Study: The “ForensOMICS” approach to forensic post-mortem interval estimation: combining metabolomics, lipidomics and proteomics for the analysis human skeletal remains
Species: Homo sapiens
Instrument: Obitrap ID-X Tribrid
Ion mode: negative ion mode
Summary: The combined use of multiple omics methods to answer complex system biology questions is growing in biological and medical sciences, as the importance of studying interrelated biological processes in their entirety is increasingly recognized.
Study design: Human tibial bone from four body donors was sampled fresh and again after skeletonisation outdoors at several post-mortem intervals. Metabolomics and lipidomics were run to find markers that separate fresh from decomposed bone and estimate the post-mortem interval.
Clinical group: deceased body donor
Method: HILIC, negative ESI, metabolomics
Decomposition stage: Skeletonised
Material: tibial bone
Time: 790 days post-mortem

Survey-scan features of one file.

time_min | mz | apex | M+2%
8.67 | 358.859 | 2.3e4 | -
8.68 | 631.345 | 4.8e4 | -
8.68 | 421.278 | 3.4e4 | -
8.68 | 771.612 | 3.1e4 | -
8.68 | 642.835 | 2.8e4 | -
8.68 | 499.413 | 2.5e4 | -
8.69 | 885.627 | 8.8e4 | -
8.69 | 873.667 | 2.7e4 | -
8.70 | 705.576 | 5.7e4 | -
8.70 | 1152.758 | 5.4e4 | -
8.70 | 953.615 | 4.7e4 | -
8.70 | 859.736 | 2.9e4 | -
8.70 | 562.821 | 2.8e4 | -
8.70 | 869.672 | 2.6e4 | -
8.71 | 679.561 | 1.1e5 | -
8.71 | 668.464 | 4.0e4 | -
8.71 | 568.835 | 3.2e4 | -
8.71 | 377.294 | 2.6e4 | -
8.71 | 458.877 | 2.4e4 | -
8.71 | 634.888 | 2.3e4 | -
8.72 | 530.865 | 3.0e4 | -
8.72 | 721.491 | 2.3e4 | -
8.73 | 689.588 | 1.1e5 | -
8.73 | 670.596 | 8.9e4 | -
8.73 | 784.586 | 8.5e4 | -
8.73 | 739.622 | 4.0e4 | -
8.73 | 755.612 | 2.5e4 | -
8.73 | 777.592 | 2.5e4 | -
8.73 | 838.614 | 2.5e4 | -
8.74 | 733.588 | 7.4e4 | -
8.74 | 727.508 | 3.9e4 | -
8.75 | 763.457 | 6.5e4 | -
8.75 | 822.610 | 6.1e4 | -
8.75 | 659.521 | 5.3e4 | -
8.75 | 723.590 | 2.5e4 | -
8.75 | 759.611 | 2.5e4 | -
8.75 | 710.822 | 2.4e4 | -
8.75 | 912.647 | 2.3e4 | -
8.76 | 789.475 | 4.9e4 | -
8.76 | 923.808 | 2.7e4 | -
8.77 | 525.430 | 2.7e4 | -
8.78 | 718.853 | 7.2e4 | -
8.78 | 611.523 | 4.7e4 | -
8.78 | 531.882 | 2.6e4 | -
8.78 | 678.361 | 2.4e4 | -
8.79 | 725.603 | 1.0e5 | -
8.79 | 641.545 | 6.1e4 | -
8.79 | 785.648 | 5.0e4 | -
8.79 | 732.589 | 2.7e4 | -
8.79 | 580.863 | 2.5e4 | -
8.80 | 742.618 | 4.2e4 | -
8.81 | 640.837 | 6.9e4 | -
8.81 | 776.598 | 3.5e4 | -
8.81 | 706.818 | 3.4e4 | -
8.81 | 894.650 | 3.0e4 | -
8.81 | 636.822 | 2.9e4 | -
8.81 | 857.555 | 2.4e4 | -
8.82 | 726.532 | 9.1e4 | 20
8.82 | 680.544 | 7.0e4 | -
8.82 | 512.876 | 3.0e4 | -
8.82 | 862.656 | 2.6e4 | -
8.83 | 628.871 | 3.0e4 | -
8.83 | 394.890 | 2.8e4 | -
8.83 | 698.795 | 2.3e4 | -
8.84 | 872.680 | 9.6e4 | -
8.84 | 733.551 | 7.9e4 | -
8.84 | 919.597 | 5.1e4 | -
8.84 | 710.362 | 3.0e4 | -
8.84 | 630.808 | 2.8e4 | -
8.84 | 572.342 | 2.2e4 | -
8.85 | 846.665 | 1.1e5 | 22
8.85 | 626.545 | 9.0e4 | -
8.85 | 1152.695 | 6.8e4 | 40
8.85 | 751.408 | 5.6e4 | -
8.85 | 723.532 | 3.2e4 | -
8.85 | 1074.680 | 2.9e4 | -
8.85 | 910.681 | 2.6e4 | -
8.85 | 870.631 | 2.5e4 | -
8.85 | 799.592 | 2.3e4 | -
8.86 | 712.836 | 6.7e4 | -
8.86 | 971.719 | 3.0e4 | -
8.86 | 882.664 | 2.7e4 | -
8.87 | 656.581 | 9.0e4 | -
8.87 | 673.392 | 6.7e4 | -
8.87 | 840.470 | 5.2e4 | -
8.87 | 395.264 | 3.4e4 | -
8.87 | 769.595 | 2.9e4 | -
8.87 | 724.534 | 2.7e4 | -
8.87 | 838.781 | 2.3e4 | -
8.87 | 1009.695 | 2.3e4 | -
8.88 | 646.553 | 5.9e4 | -
8.88 | 943.633 | 5.9e4 | -
8.88 | 780.823 | 5.1e4 | -
8.88 | 825.584 | 4.0e4 | -
8.88 | 383.145 | 2.2e4 | -
8.89 | 980.677 | 8.8e4 | 48
8.89 | 572.850 | 8.3e4 | -
8.89 | 1126.680 | 6.1e4 | -
8.89 | 877.551 | 5.3e4 | -
8.89 | 566.833 | 4.8e4 | -
8.89 | 969.648 | 3.1e4 | -
8.89 | 601.376 | 2.8e4 | -
8.89 | 494.834 | 2.7e4 | -
8.89 | 426.846 | 2.3e4 | -
8.90 | 814.639 | 6.5e4 | -
8.90 | 441.279 | 4.6e4 | -
8.90 | 920.597 | 4.0e4 | -
8.90 | 720.569 | 2.4e4 | -
8.90 | 520.391 | 2.3e4 | -
8.91 | 638.570 | 3.0e4 | -
8.91 | 704.809 | 2.5e4 | -
8.91 | 364.876 | 2.4e4 | -
8.92 | 739.536 | 3.7e4 | -
8.93 | 377.243 | 3.5e4 | -
8.93 | 738.532 | 3.2e4 | -
8.94 | 641.545 | 1.2e5 | -
8.94 | 654.564 | 3.6e4 | -
8.94 | 574.847 | 3.4e4 | -
8.94 | 676.562 | 3.2e4 | -
8.94 | 1039.638 | 2.3e4 | -
8.95 | 686.592 | 1.0e5 | -
8.95 | 918.631 | 4.1e4 | -
8.95 | 688.561 | 3.5e4 | -
8.95 | 1113.574 | 3.2e4 | -
8.96 | 915.630 | 1.2e5 | -
8.96 | 700.606 | 5.6e4 | -
8.96 | 1051.604 | 5.5e4 | -
8.96 | 909.638 | 4.9e4 | -
8.96 | 985.619 | 4.9e4 | -
8.96 | 1053.605 | 4.4e4 | -
8.96 | 1197.608 | 3.9e4 | -
8.96 | 829.632 | 3.6e4 | -
8.96 | 1187.579 | 3.3e4 | -
8.96 | 494.150 | 3.2e4 | -
8.96 | 942.647 | 3.0e4 | -
8.96 | 1181.562 | 2.8e4 | -
8.96 | 586.358 | 2.4e4 | -
8.96 | 700.444 | 2.3e4 | -
8.97 | 1123.603 | 8.8e4 | 25
8.97 | 983.617 | 7.8e4 | -
8.97 | 1191.590 | 6.2e4 | -
8.97 | 874.663 | 5.9e4 | -
8.97 | 971.650 | 4.1e4 | -
8.97 | 404.289 | 3.1e4 | -
8.97 | 1045.587 | 2.6e4 | -
8.97 | 932.617 | 2.5e4 | -
8.98 | 1129.621 | 9.0e4 | -
8.98 | 612.555 | 9.0e4 | -
8.98 | 917.630 | 6.3e4 | -
8.98 | 931.755 | 5.4e4 | -
8.98 | 733.439 | 4.7e4 | -
8.98 | 693.576 | 4.2e4 | -
8.98 | 840.654 | 4.1e4 | -
8.98 | 377.294 | 3.0e4 | -
8.98 | 690.578 | 2.8e4 | -
8.98 | 1005.604 | 2.3e4 | -
8.99 | 850.646 | 4.2e4 | -
8.99 | 1119.591 | 3.8e4 | -
8.99 | 842.565 | 2.6e4 | -
8.99 | 706.597 | 2.3e4 | -
9.00 | 761.570 | 9.7e4 | -
9.00 | 666.558 | 7.4e4 | -
9.00 | 984.621 | 5.1e4 | -
9.00 | 870.665 | 4.8e4 | -
9.00 | 989.637 | 3.2e4 | -
9.00 | 792.608 | 3.1e4 | -
9.01 | 916.632 | 6.7e4 | -
9.01 | 667.561 | 6.2e4 | -
9.01 | 973.661 | 3.9e4 | -
9.01 | 765.622 | 2.9e4 | -
9.01 | 766.625 | 2.7e4 | -
9.01 | 905.601 | 2.4e4 | -
9.01 | 661.399 | 2.3e4 | -
9.02 | 945.640 | 5.2e4 | -
9.02 | 760.572 | 4.3e4 | -
9.02 | 931.615 | 4.2e4 | -
9.02 | 832.450 | 3.2e4 | -
9.02 | 1052.607 | 3.2e4 | -
9.02 | 583.213 | 2.8e4 | -
9.02 | 811.567 | 2.5e4 | -
9.03 | 889.615 | 1.1e5 | 46
9.03 | 1029.601 | 9.7e4 | 26
9.03 | 1097.588 | 7.6e4 | -
9.03 | 1103.606 | 6.9e4 | -
9.03 | 1171.593 | 5.4e4 | -
9.03 | 1165.575 | 5.0e4 | -
9.03 | 680.581 | 3.4e4 | -
9.03 | 883.621 | 3.2e4 | -
9.03 | 1102.875 | 2.6e4 | -
9.03 | 572.342 | 2.5e4 | -
9.03 | 1087.561 | 2.4e4 | -
9.03 | 690.390 | 2.3e4 | -
9.03 | 807.428 | 2.3e4 | -
9.03 | 1166.773 | 2.2e4 | -
9.04 | 416.282 | 7.9e4 | -
9.04 | 957.602 | 7.5e4 | 36
9.04 | 640.542 | 6.8e4 | -
9.04 | 1025.589 | 4.7e4 | 53
9.04 | 861.752 | 4.2e4 | -
9.04 | 838.614 | 3.9e4 | -
